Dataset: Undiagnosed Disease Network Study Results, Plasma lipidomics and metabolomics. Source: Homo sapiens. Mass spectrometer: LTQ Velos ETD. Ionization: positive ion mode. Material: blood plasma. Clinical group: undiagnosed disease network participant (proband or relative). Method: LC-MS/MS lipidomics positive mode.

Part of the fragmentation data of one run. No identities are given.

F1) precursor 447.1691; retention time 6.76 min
431.336 4
430.287 44
429.358 44
412.317 23
411.289 22
402.446 9
394.332 3
392.095 100
391.096 75
388.402 3
387.437 5
384.359 3
370.291 3
336.202 91
335.023 43
280.103 27
279.132 24
272.287 24
271.219 3
260.107 6
259.024 35
244.232 3
241.112 5
224.089 9
223.109 17
216.238 10
215.213 15
210.185 5
209.129 7
206.184 3
193.060 4
187.125 3
176.989 9
158.991 8
131.037 3
112.965 3

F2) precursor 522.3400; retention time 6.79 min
522.346 22
504.336 12
186.078 26
185.077 37
184.073 100
125.000 2
105.110 13
104.107 44

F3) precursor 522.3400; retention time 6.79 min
504.280 100
503.307 32
502.305 4
486.435 3
485.343 2
186.013 6
184.996 11
184.017 24

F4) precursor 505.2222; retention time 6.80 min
488.374 8
487.385 62
486.373 29
469.411 31
468.371 14
459.447 4
451.454 5
446.340 22
445.265 100
444.289 19
421.462 3
407.345 4
403.339 5
393.324 3
375.355 3
364.274 3
363.361 2
362.728 2

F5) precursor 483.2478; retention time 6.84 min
483.248 100
465.317 2
464.314 6
439.222 3
337.274 12
299.259 2
258.110 2
185.077 5
184.073 70
146.982 23
105.110 2
104.107 27

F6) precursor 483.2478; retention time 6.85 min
465.228 45
464.226 100
439.205 3
359.202 7
337.194 6
184.995 3
183.991 32
146.902 7
104.012 12

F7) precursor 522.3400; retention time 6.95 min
522.347 29
504.335 10
461.205 3
186.078 29
185.077 38
184.074 100
105.110 14
104.107 44

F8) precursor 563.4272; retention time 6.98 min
563.429 32
339.251 100
247.167 12

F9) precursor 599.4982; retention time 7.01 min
581.449 4
581.352 8
520.578 4
517.355 7
405.013 3
375.184 14
319.222 12
318.217 10
281.870 3
273.180 100
223.164 3
163.888 3
121.085 4
112.991 3
104.992 11

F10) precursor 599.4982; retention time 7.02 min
590.951 12
588.962 10
582.388 33
581.339 100
580.405 19
563.377 8
553.406 5
542.227 5
541.321 46
540.142 6
539.185 19
538.092 18
525.142 5
523.313 7
518.234 6
517.283 23
514.305 7
511.361 6
501.233 6
485.061 4
473.437 6
457.314 6
427.205 5
375.103 37
372.098 7
371.295 7
363.171 5
353.217 5
349.173 8
321.229 7
319.204 14
318.252 11
317.046 5
315.113 5
301.128 7
273.110 48

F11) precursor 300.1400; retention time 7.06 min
283.241 100
282.271 34
281.237 10
272.066 8
265.208 13
264.193 23
254.267 11
247.248 2
243.925 19
240.158 14
239.111 6
215.140 2
205.085 6
191.041 9
189.161 11
188.092 5
175.984 4
172.094 7
155.087 7
147.999 8
138.836 7
113.149 4
106.056 6
97.061 16

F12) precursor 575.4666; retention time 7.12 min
558.348 2
557.428 100
556.607 4
539.386 25
521.375 11
465.302 7
463.327 6
461.335 9
459.299 3
445.304 5
433.297 3
427.272 4
389.281 6
377.273 3
373.318 8
279.180 5
183.995 3

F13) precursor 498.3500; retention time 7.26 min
498.344 4
480.334 3
186.078 32
185.077 43
184.073 100
104.107 4

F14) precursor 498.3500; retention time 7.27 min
480.286 100
479.336 26
478.294 4
186.019 27
185.028 40
184.035 85

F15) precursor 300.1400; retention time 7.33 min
291.108 37
284.125 17
283.177 100
282.032 68
273.009 10
272.314 18
265.250 24
258.269 14
254.219 10
243.267 9
240.125 66
210.077 4
201.089 6
198.903 3
185.079 9
174.100 9
169.979 4
168.207 3
153.186 21
147.032 10
135.949 3
114.070 11
106.086 26
98.120 5

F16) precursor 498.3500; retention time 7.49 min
498.346 32
480.336 12
315.280 3
186.078 27
185.077 38
184.073 100
106.111 2
105.110 14
104.107 43

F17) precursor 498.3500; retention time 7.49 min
480.272 100
479.284 81
478.390 6
186.004 7
185.014 12
184.004 35
105.059 4
104.050 9

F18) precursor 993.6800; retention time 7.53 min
498.346 42
497.344 61
496.341 43
480.336 7
479.333 10
478.330 7
258.110 3
186.078 7
185.077 19
184.074 100
125.000 3
105.110 11
104.107 61

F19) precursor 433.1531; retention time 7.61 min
415.322 18
414.312 6
377.030 100
335.140 76
321.001 32
279.095 29
271.169 7
245.010 7
223.042 9
215.234 13
193.075 2
159.061 2

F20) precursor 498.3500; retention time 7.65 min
498.346 32
480.336 12
315.280 2
186.078 31
185.077 40
184.074 100
106.111 3
105.110 16
104.107 46

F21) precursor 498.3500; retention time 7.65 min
480.259 100
479.290 34
478.328 5
186.007 6
184.973 9
183.992 22
105.080 3
104.040 7

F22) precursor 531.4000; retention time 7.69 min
531.405 65
513.395 17
186.078 27
185.077 41
184.073 100
106.111 2
105.110 14
104.107 44

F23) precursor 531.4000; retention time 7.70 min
513.319 100
512.325 40
511.309 4
186.007 6
184.986 10
183.977 25

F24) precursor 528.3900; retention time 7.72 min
510.384 10
469.294 3
184.073 100
104.107 43

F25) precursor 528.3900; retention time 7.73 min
511.314 100
510.330 13
184.064 23

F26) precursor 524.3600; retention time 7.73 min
506.319 100
505.348 28
504.336 4
186.032 6
185.015 11
184.025 24

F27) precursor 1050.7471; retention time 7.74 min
530.403 10
529.400 48
523.359 11
522.357 46
511.389 9
504.346 8
258.111 4
185.077 3
184.074 100
125.000 3
104.107 55

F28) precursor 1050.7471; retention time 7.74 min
991.546 2
632.406 24
625.354 24
543.334 6
536.281 6
529.320 98
528.640 8
523.235 3
522.275 100
511.318 17
504.261 16

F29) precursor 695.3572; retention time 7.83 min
686.607 6
678.389 9
677.477 9
676.482 13
665.511 5
662.371 4
661.627 5
659.433 8
657.280 9
649.020 4
641.811 4
639.449 6
637.548 5
636.757 5
635.310 8
632.153 4
628.811 5
612.383 3
610.248 4
609.465 4
597.133 5
593.141 5
592.076 5
581.375 3
579.460 3
576.423 6
559.126 5
555.629 6
552.529 9
551.355 4
545.445 6
544.351 6
414.317 4
311.084 3
185.123 19
184.112 100

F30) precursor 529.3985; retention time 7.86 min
512.392 11
347.337 3
185.077 22
184.073 100
105.110 9
104.107 41

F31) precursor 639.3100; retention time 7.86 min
639.313 17
583.249 100
582.246 20
527.187 27
526.184 13
525.177 2
471.123 2
395.092 7
394.090 8
393.086 4
338.027 2

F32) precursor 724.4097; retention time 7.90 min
708.355 14
707.456 52
706.521 100
705.362 12
702.344 26
694.974 13
690.366 24
688.988 29
664.529 20
659.239 57
656.690 15
639.483 39
638.188 55
637.377 73
634.253 12
627.150 13
621.261 14
605.443 11
599.338 21
594.403 13
582.625 16
580.200 12
575.375 16
562.436 12
557.726 29
553.370 14
541.205 16
444.135 11
437.282 20
425.052 10
380.192 22
310.171 11
296.121 21
277.273 14
266.278 15
261.081 12

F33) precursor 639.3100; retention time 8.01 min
639.312 17
583.249 100
582.246 21
527.186 28
526.184 12
525.174 3
471.125 2
395.092 6
394.090 8
393.086 4
359.217 2
338.027 3
337.023 2

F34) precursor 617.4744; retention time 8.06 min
599.384 6
532.258 10
339.189 38
338.135 4
337.175 100
335.151 3

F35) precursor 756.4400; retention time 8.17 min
756.431 17
669.332 100
613.269 46
557.196 6
515.521 4
423.129 4
420.226 4
402.220 4
388.423 5
369.183 12
336.345 5
303.059 5
219.951 4
213.175 5
187.149 4
178.178 4
157.923 3
141.968 4
103.109 5

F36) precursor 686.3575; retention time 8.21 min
517.589 28
513.297 25
461.763 29
423.114 27
386.213 63
235.123 24
209.931 30
198.811 21
184.073 100
165.196 23

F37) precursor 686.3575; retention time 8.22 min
669.203 100
601.275 3
468.190 2
401.225 2
255.248 2

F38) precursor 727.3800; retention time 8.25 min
727.387 36
669.333 100
613.271 24
557.192 6
527.707 4
511.772 4
496.034 4
462.397 4
462.106 4
369.181 8
304.204 4
245.827 4
205.995 3
137.880 4

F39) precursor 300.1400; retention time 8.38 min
283.242 51
282.332 100
277.273 3
265.175 7
259.142 2
257.206 3
256.187 4
250.765 3
242.203 5
241.018 16
240.278 11
238.194 9
226.190 12
223.189 2
215.111 2
210.839 3
206.092 2
198.012 5
167.106 3
156.098 16
154.802 4
145.095 6
128.165 3
125.117 2
97.109 2
70.084 3

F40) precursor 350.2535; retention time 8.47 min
350.254 10
218.157 8
171.120 100
144.120 2
143.089 14
135.084 4
133.104 8
117.073 3
115.094 13
